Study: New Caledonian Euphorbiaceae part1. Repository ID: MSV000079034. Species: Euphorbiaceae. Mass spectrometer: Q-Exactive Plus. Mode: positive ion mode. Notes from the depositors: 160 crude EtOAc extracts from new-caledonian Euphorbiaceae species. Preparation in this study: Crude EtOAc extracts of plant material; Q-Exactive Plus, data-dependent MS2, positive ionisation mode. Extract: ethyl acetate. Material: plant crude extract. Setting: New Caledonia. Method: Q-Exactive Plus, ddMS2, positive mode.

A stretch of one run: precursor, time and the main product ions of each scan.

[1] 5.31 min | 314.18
≤ 5 %	81.0704 83.0495 159.0803 184.0873 200.1151 222.0992 223.1116 224.1183 235.1479 240.1104 249.1231
5–25 %	69.0704 147.0802 171.0807 173.0962 183.0805 185.0960 186.0997 198.1006 199.1115 212.1152 221.0956 225.0911 225.1268 238.1349 239.1064 239.1412 248.1195 263.1427 264.1460
25–60 %	197.0960 211.1116 254.1618 282.1567
> 60 %	253.1585 281.1533

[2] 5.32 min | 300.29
≤ 5 %	69.0704 83.0859 93.0702 123.1169 135.0801 147.1172 149.0963 157.1009 159.1167 161.1323 163.0753 171.1166 185.1323 201.1270 255.2104 282.2796 283.2049
5–25 %	57.0706 71.0861 81.0704 85.1016 95.0860 105.0696 107.0858 109.1015 119.0855 121.1015 131.0855 133.1015 135.1166 137.0961 145.1012 146.1046
25–60 %	58.0658
> 60 %	104.0709 300.2896

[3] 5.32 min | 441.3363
5–25 %	67.0547 69.0704 83.0860 85.0653 93.0702 105.0700 107.0858 119.0856 121.1011 131.0856 133.1013 145.1011 147.1167 149.1325 159.1168 161.1317 163.1481 171.1171 173.1326 175.1483 177.1277 185.1329 187.1479 189.1639 191.1792 199.1481 201.1650 203.1799 215.1431 227.1800
25–60 %	81.0704 109.1013 123.1167 135.1169
> 60 %	95.0859 137.1323

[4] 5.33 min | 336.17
25–60 %	69.0704 78.8746
> 60 %	81.0701 95.0857 119.0853 121.1012 123.1170 135.1171

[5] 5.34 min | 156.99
5–25 %	92.9484 97.0079 106.9922 125.0026 133.9746
25–60 %	74.9381
> 60 %	115.9642

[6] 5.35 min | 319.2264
5–25 %	113.0600 143.0852 195.1170 197.1327 213.1638 273.2211
25–60 %	63.9801 81.0703 93.0702 95.0858 107.0858 109.1014 119.0857 121.1013 133.1012 135.1167 147.1169 161.1323 171.1166 185.1322 187.1479 189.1636 199.1482 201.1634 211.1483 237.1636 255.1743 255.2103 283.2052
> 60 %	105.0701 131.0855 145.1010 157.1012 159.1167 173.1324 229.1584

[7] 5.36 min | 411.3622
5–25 %	67.0549 69.0705 83.0860 93.0704 97.1017 105.0702 119.0857 123.1169 133.1012 137.1325 145.1010 147.1169 159.1167 173.1327 179.1426 187.1482 191.1793 201.1637 215.1799 217.1949 229.1952 231.2107 411.3623
25–60 %	81.0704 109.1014 121.1013 135.1168 161.1326 175.1481 177.1637 189.1637 203.1794
> 60 %	95.0859 107.0858 149.1325 163.1481

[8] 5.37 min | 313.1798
≤ 5 %	159.0806 161.0957 183.0807 213.0913 235.1485 239.1429
5–25 %	69.0705 81.0704 147.0805 173.0956 185.0960 198.1035 199.1116 211.1116 213.1278 221.0950 223.1111 225.0912 225.1261 238.1356 239.1069 248.1196 254.1622 263.1429 282.1563 313.1781
25–60 %	197.0958
> 60 %	253.1583 281.1534

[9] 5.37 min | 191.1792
≤ 5 %	57.0704 67.0547 96.0892 105.9631 111.1168 119.0856 133.1012 145.1009 147.1164 163.1481
5–25 %	55.0549 79.0547 81.0703 83.0860 97.1016 105.0701 122.1046 123.1170 149.1324
25–60 %	69.0705 93.0703 107.0857 109.1014
> 60 %	95.0859 121.1013 135.1168 191.1793

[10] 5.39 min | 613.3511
5–25 %	397.2031 399.2194 494.2783 511.2730 514.2580 530.2869 531.2643 548.2981
25–60 %	513.2491
> 60 %	529.2832 547.2933

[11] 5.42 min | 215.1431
≤ 5 %	135.0802 156.0929 161.0961
5–25 %	67.0548 81.0704 91.0546 93.0703 95.0859 105.0701 107.0858 109.0650 117.0700 121.0648 121.1013 133.1012 143.0854 145.0647 147.0801 155.0855 157.1012 159.0805 161.1324 169.1010 171.1166 173.0960 173.1323 182.1090 187.1124 188.1516
25–60 %	119.0857 131.0856 145.1011 159.1167 187.1481 197.1324
> 60 %	215.1430

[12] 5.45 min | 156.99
≤ 5 %	97.0080 142.0778
5–25 %	92.9485 106.9922 125.0026 133.9747
25–60 %	74.9381
> 60 %	115.9643

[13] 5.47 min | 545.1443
≤ 5 %	426.0745 430.1023 446.0928 453.0940 469.0936
5–25 %	414.0723 415.0799 428.0869 429.0990 441.0976 442.1020 444.0829 455.0750 456.0835 460.1110 470.0996 472.0670 488.1045 502.1262 545.1444
25–60 %	427.0810 445.0911 471.1070 487.1017
> 60 %	459.1069

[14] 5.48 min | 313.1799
5–25 %	81.0704 105.0701 131.0856 145.1014 157.1010 181.1010 197.0957 197.1325 199.1476 209.1329 213.1276 239.1784 241.1580 249.1271 253.1587 255.1737 257.1521 281.1546 285.1493 285.1855 295.1694
25–60 %	97.0651 143.0855 169.1010 183.1169 195.1168 223.1482 257.1173 267.1382 267.1742
> 60 %	125.0598 171.1168 211.1481 221.1324 239.1431 313.1797

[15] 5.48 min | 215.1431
≤ 5 %	67.0550 79.0546 91.0544 109.0649 121.0645 135.0802 145.0645 147.0805 188.1514 198.1354
5–25 %	81.0703 93.0701 95.0859 105.0701 107.0857 117.0700 119.0856 123.0805 133.1013 143.0854 155.0854 157.1009 159.0804 161.1321 169.1009 171.1168 173.0962 173.1322 182.1089 187.1121
25–60 %	131.0855 145.1011 159.1166 187.1480 197.1323
> 60 %	215.1429

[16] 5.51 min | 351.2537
5–25 %	55.0550 57.0342 57.0705 69.0705 83.0494 83.0860 91.0546 95.0494 97.0652 97.1015 105.0701 107.0493 109.1014 117.0701 119.0856 121.1012 131.0858 133.1011 135.1167 137.0958 145.1013 147.1166 149.1324 161.1322 163.1119 179.1429 277.2158
25–60 %	67.0549 79.0547 81.0703 93.0702 95.0858 99.0807 107.0858 151.1116
> 60 %	71.0861

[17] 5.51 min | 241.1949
≤ 5 %	106.0735 121.1011 146.1044 147.1166 173.1324 186.1360 236.8781
5–25 %	57.0706 67.0549 81.0704 83.0859 93.0704 95.0858 107.0857 109.1013 113.9638 119.0856 133.1006 158.1047 172.1205 199.1481 208.8832
25–60 %	55.0549 69.0704 97.1014 111.1170 123.1167 159.1167 185.1323 241.1948
> 60 %	105.0701 131.0855 143.0854 145.1011 157.1010 171.1166

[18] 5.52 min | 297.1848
5–25 %	57.0705 67.0548 69.0341 69.0704 81.0702 83.0859 95.0859 97.1014 107.0859 109.1012 113.0962 147.0803 159.0802 173.0960 183.1167 185.0958 187.1116 189.0913 196.0880 197.0957 197.1329 199.1116 201.1268 212.1150 213.1270 223.1112 237.1271 239.1429 250.1348 253.1586 264.1508 279.1744 297.1847
25–60 %	111.0806 225.1272
> 60 %	211.1115

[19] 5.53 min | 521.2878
5–25 %	271.1298 300.1641 504.2776
25–60 %	503.2767 521.2872
> 60 %	299.1615

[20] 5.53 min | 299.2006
5–25 %	55.0550 69.0705 83.0860 85.0653 95.0859 99.0808 109.1013 145.1013 147.0804 159.0806 161.0956 169.1010 171.0802 183.1162 185.0958 197.0958 197.1322 198.1032 201.1273 212.1164 214.1308 215.1432 227.1426 239.1431 239.1790 241.1589 267.1736 271.2057 281.1898 299.1992
25–60 %	173.0959 187.1116 199.1115 225.1273
> 60 %	211.1116 213.1273

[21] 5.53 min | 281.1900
5–25 %	55.0549 57.0706 67.0547 69.0704 71.0861 81.0703 83.0860 97.1015 121.1012 147.0803 147.1171 159.0803 161.0957 171.0800 175.1118 185.0959 199.1116 210.1039 212.1163 213.1268 224.1196 226.1325 237.1270 238.1346 252.1506 253.1580 266.1655
25–60 %	95.0859 109.1014 173.0960 187.1116 197.0960 239.1429
> 60 %	211.1116 225.1272 281.1897

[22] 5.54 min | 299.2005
5–25 %	55.0549 69.0705 81.0704 83.0860 85.0652 95.0858 99.0808 109.1014 147.0804 159.0805 161.0959 171.0804 174.0996 185.0960 188.1150 197.0960 198.1023 200.1154 201.1273 202.1306 212.1150 215.1434 225.1273 226.1309 227.1426 239.1423 241.1583 281.1897 282.1933 299.1998
25–60 %	173.0960 187.1116 199.1116 211.1116 214.1305
> 60 %	213.1272

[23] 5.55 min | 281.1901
5–25 %	55.0549 67.0549 69.0705 81.0705 83.0860 97.1017 110.1048 147.0804 159.0806 161.0960 171.0804 174.0996 185.0961 188.1153 198.1002 199.1117 210.1038 213.1275 223.1119 226.1312 237.1277 238.1339 240.1461 252.1506 253.1573 266.1665
25–60 %	95.0859 109.1015 173.0961 187.1117 197.0962 212.1155 239.1429
> 60 %	211.1117 225.1273 281.1899

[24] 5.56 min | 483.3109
5–25 %	91.0546 93.0704 105.0701 107.0857 109.1015 117.0700 121.1013 131.0857 133.0647 137.0598 147.1165 163.0750 165.0911 171.1171 173.1328 177.0909 185.1326 188.1513 189.1636 191.1068 197.1331 213.1640 236.1495
25–60 %	63.9822 81.0704 95.0859 133.1014 145.1012 151.0752 161.1324 215.1432 233.1537
> 60 %	119.0856 157.1010 159.1168 187.1480

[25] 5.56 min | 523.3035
≤ 5 %	184.0732 487.2843
5–25 %	229.1198 255.1352 300.1648 461.3021 506.2952
25–60 %	273.1459 505.2924
> 60 %	299.1615 523.3029

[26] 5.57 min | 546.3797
≤ 5 %	93.0705 121.1015 188.1517 205.1583 231.1379 234.1576 419.2925
5–25 %	81.0703 95.0859 105.0704 107.0857 109.1013 131.0857 133.1011 137.0595 147.1166 160.1205 161.1325 163.0752 165.0912 171.1170 173.1325 177.0910 185.1328 189.1637 197.1328 207.1382 259.1699
25–60 %	119.0856 145.1013 151.0753 215.1426
> 60 %	157.1010 159.1167 187.1480 233.1534

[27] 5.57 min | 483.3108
5–25 %	91.0547 93.0703 105.0701 107.0859 109.1014 117.0701 120.0888 121.1011 131.0854 133.1012 137.0596 147.1167 158.1047 160.1199 161.1323 163.0752 165.0910 171.1166 177.0911 185.1324 188.1516 189.1639 197.1326 215.1427 216.1464 236.1488 483.3060
25–60 %	81.0703 95.0860 145.1012 151.0753 157.1012 187.1481 233.1533
> 60 %	119.0856 159.1168

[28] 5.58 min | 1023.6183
≤ 5 %	229.1201 461.3051
5–25 %	506.2950 524.3071
25–60 %	299.1617 505.2928
> 60 %	523.3035

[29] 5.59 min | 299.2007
5–25 %	55.0550 57.0706 63.9182 69.0704 81.0703 83.0860 85.0652 95.0860 99.0807 109.1014 121.1016 145.1010 147.0804 159.0807 161.0962 171.0806 184.0885 185.0964 197.0962 198.1026 201.1279 212.1165 214.1311 215.1430 225.1275 227.1429 239.1431 241.1584 253.1959 299.1999
25–60 %	173.0961 187.1117 199.1118 211.1116 281.1900
> 60 %	213.1273

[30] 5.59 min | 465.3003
5–25 %	93.0703 105.0701 109.1017 121.1011 131.0856 133.1010 137.0595 147.0804 147.1168 151.0754 161.1326 163.0755 173.1326 183.1168 197.1326 199.1481 209.1333 211.1483 213.1636 215.1432 231.1381 239.1785 391.2628 419.2935
25–60 %	81.0705 95.0860 107.0857 119.0856 159.1167 171.1171 185.1324 187.1481 233.1528 465.2971
> 60 %	145.1012 157.1010

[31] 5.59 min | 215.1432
≤ 5 %	55.0549 67.0548 79.0546 107.0494 109.0652 121.1012 147.0804 188.1511
5–25 %	81.0704 91.0547 93.0703 95.0860 107.0859 117.0698 119.0857 121.0649 133.1010 135.0808 143.0858 155.0855 157.1012 159.0806 161.1322 169.1012 171.1171 173.0961 173.1324 182.1091 187.1129
25–60 %	105.0702 131.0856 145.1012 159.1168 187.1481 197.1323
> 60 %	215.1431

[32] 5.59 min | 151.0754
≤ 5 %	106.0734
5–25 %	79.0547 133.0648 151.0753
> 60 %	105.0701

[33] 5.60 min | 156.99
≤ 5 %	97.0079 142.0776
5–25 %	92.9484 106.9922 125.0026 133.9746
25–60 %	74.9381
> 60 %	115.9642

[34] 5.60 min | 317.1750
5–25 %	55.0549 60.0450 69.0704 73.0653 81.0703 83.0859 95.0859 97.1014 109.1015 115.0756 119.0857 121.1012 125.0961 145.1013 149.0959 159.0803 173.0968 189.0910 201.0905 215.1066 215.1432 225.1267 230.1296 243.1012 243.1382 253.1959 257.1530 271.2067 285.1487 302.0767
25–60 %	161.0598 187.0753
> 60 %	147.0802 173.0597 175.0751 317.1743

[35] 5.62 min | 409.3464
5–25 %	67.0547 69.0704 83.0858 131.0856 137.1319 191.1791 199.1485 205.1579 213.1628 215.1791 241.1950 409.3465
25–60 %	81.0703 93.0701 105.0702 107.0857 119.0857 123.1168 133.1011 135.1167 145.1008 147.1167 149.1322 159.1167 161.1324 163.1479 173.1323 175.1480 177.1636 187.1479 189.1635 201.1635 203.1790
> 60 %	95.0858 109.1013 121.1012

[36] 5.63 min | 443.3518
5–25 %	69.0703 83.0859 85.0651 127.1117 131.0855 157.1010 177.1276 185.1321 191.1426 203.1790
25–60 %	81.0702 93.0702 105.0701 119.0856 123.1168 133.1011 135.1166 137.1323 145.1011 147.1166 149.1323 159.1166 161.1322 163.1478 173.1319 175.1481 177.1636 187.1479 189.1634 199.1483 201.1636 205.1584
> 60 %	95.0858 107.0857 109.1013 121.1012

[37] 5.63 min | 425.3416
5–25 %	63.9388 67.0549 69.0705 83.0858 93.0702 105.0701 137.1321 149.1323 157.1008 163.1478 171.1167 185.1323 191.1787 199.1480 215.1788 217.1946
25–60 %	81.0703 107.0857 119.0857 123.1168 133.1011 135.1167 145.1010 147.1168 159.1167 161.1321 173.1320 175.1480 177.1637 187.1479 189.1637 201.1636 203.1792
> 60 %	95.0858 109.1014 121.1013

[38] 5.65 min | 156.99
≤ 5 %	97.0080
5–25 %	92.9485 106.9923 125.0027 133.9747
25–60 %	74.9381
> 60 %	115.9643

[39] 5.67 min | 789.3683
5–25 %	299.1254 383.1467 401.1575 420.1713
25–60 %	329.1359
> 60 %	419.1679

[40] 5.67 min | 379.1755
≤ 5 %	69.0706 165.0548 213.0548 255.1376 259.1328 265.1437 283.1325 297.1487 315.1602 325.1439 361.1638
5–25 %	123.0442 147.0440 161.0597 173.0602 175.0755 187.0755 199.0751 203.0703 215.0702 217.0496 227.0698 231.0650 248.1361 261.1486 273.1485 277.1435 287.1643 302.1468 313.1431 331.1545 343.1548
25–60 %	189.0546 235.1329
> 60 %	247.1329 301.1434
